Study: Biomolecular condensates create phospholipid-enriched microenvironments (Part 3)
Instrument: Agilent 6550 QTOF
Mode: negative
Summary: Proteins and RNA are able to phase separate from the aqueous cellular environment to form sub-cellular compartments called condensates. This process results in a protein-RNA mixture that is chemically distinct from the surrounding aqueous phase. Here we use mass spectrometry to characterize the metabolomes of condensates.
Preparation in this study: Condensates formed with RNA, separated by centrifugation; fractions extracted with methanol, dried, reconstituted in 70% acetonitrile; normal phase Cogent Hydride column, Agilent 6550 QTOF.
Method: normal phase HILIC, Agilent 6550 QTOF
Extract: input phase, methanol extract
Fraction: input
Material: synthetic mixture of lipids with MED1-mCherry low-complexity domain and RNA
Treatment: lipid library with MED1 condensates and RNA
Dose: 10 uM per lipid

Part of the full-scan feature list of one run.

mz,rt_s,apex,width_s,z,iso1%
396.866,1382,3.1e4,137,-,-
424.912,1382,2.4e4,77,-,-
602.868,1383,2.8e4,68,-,-
796.802,1383,1.8e4,40,-,-
361.898,1383,1.8e4,46,-,-
346.935,1384,1.5e4,18,-,-
405.158,1386,3.9e4,183,-,-
601.871,1386,1.9e4,48,-,-
285.988,1387,3.0e4,47,-,-
406.902,1387,1.8e4,46,-,-
407.940,1387,1.8e4,50,-,-
330.919,1391,2.4e4,106,-,-
303.189,1392,2.3e4,34,-,-
381.977,1392,1.9e4,37,-,-
315.948,1394,2.8e4,141,-,-
303.928,1394,2.0e4,75,-,-
121.031,1394,1.9e4,64,-,-
301.932,1395,3.2e4,151,-,-
320.118,1395,2.9e4,145,-,-
313.055,1399,2.0e4,15,-,-
486.053,1399,2.0e4,77,-,-
488.052,1400,2.0e4,72,-,-
285.987,1403,2.7e4,105,-,-
303.184,1416,2.8e4,7,-,-
233.080,1423,3.3e4,136,-,-
261.109,1428,3.0e4,139,-,-
612.208,1429,2.4e4,86,-,-
145.039,1448,2.6e4,70,-,-
261.073,1450,1.4e4,18,-,-
387.024,1454,1.7e4,28,-,-
226.988,1459,1.5e4,22,-,-
349.062,1461,1.3e4,7,-,-
405.023,1464,1.4e4,5,-,-
76.970,1465,1.6e4,18,-,-
262.068,1467,2.5e4,100,-,-
373.009,1473,1.9e4,73,-,-
289.264,1478,1.7e4,31,-,-
281.103,1479,1.4e4,10,-,-
247.094,1484,3.8e4,93,-,-
152.007,1488,1.9e4,91,-,-
391.008,1498,1.4e4,41,-,-
233.081,1509,2.1e4,16,-,-
270.994,1516,1.2e4,32,-,-
167.019,1517,1.6e4,54,-,-
349.063,1518,2.0e4,66,-,-
357.028,1524,1.3e4,33,-,-
300.986,1526,8.6e3,22,-,-
405.023,1527,2.5e4,82,-,-
193.016,1527,1.4e4,22,-,-
335.047,1528,2.9e4,99,-,-
164.985,1531,4.0e4,63,-,-
163.988,1531,1.9e4,45,-,-
685.116,1531,7.8e3,11,-,-
312.968,1531,6.3e3,7,-,-
663.135,1533,8.5e3,19,-,-
157.088,1533,7.3e3,17,-,-
641.153,1534,9.2e3,23,-,-
219.102,1534,8.5e3,11,-,-
179.000,1535,3.5e4,55,-,-
178.004,1535,1.7e4,40,-,-
253.999,1535,7.4e3,18,-,-
207.000,1535,6.1e3,23,-,-
649.119,1535,5.2e3,11,-,-
166.022,1535,4.3e3,11,-,-
299.994,1536,4.1e3,7,-,-
369.992,1536,4.1e3,5,-,-
61.017,1537,1.4e4,109,-,-
340.008,1537,1.3e4,24,-,-
339.018,1537,8.4e3,16,-,-
166.983,1537,6.7e3,17,-,-
165.985,1537,6.1e3,15,-,-
296.009,1538,2.5e4,22,-,-
627.137,1538,8.7e3,19,-,-
254.994,1538,7.3e3,22,-,-
701.090,1538,4.2e3,10,-,-
323.003,1538,3.8e3,13,-,-
297.006,1539,2.2e4,25,1,21
268.013,1539,8.5e3,23,-,-
209.992,1539,7.6e3,20,-,-
258.999,1539,5.6e3,11,-,-
278.000,1539,5.5e3,12,-,-
322.005,1539,4.5e3,13,-,-
208.992,1540,2.4e4,31,-,-
252.003,1540,2.1e4,25,-,-
295.012,1540,1.3e4,21,-,-
355.027,1540,1.2e4,22,-,-
269.008,1540,7.3e3,18,-,-
312.021,1540,6.5e3,26,-,-
417.071,1540,5.2e3,19,-,-
283.264,1540,5.1e3,24,-,-
283.009,1540,4.9e3,15,-,-
243.989,1540,3.6e3,8,-,-
372.166,1540,3.4e3,8,-,-
252.998,1541,2.3e4,26,-,-
223.011,1541,2.1e4,34,-,-
354.031,1541,1.4e4,22,-,-
251.007,1541,1.0e4,22,-,-
225.003,1541,9.1e3,33,-,-
238.034,1541,7.3e3,6,-,-
293.013,1541,5.1e3,6,-,-
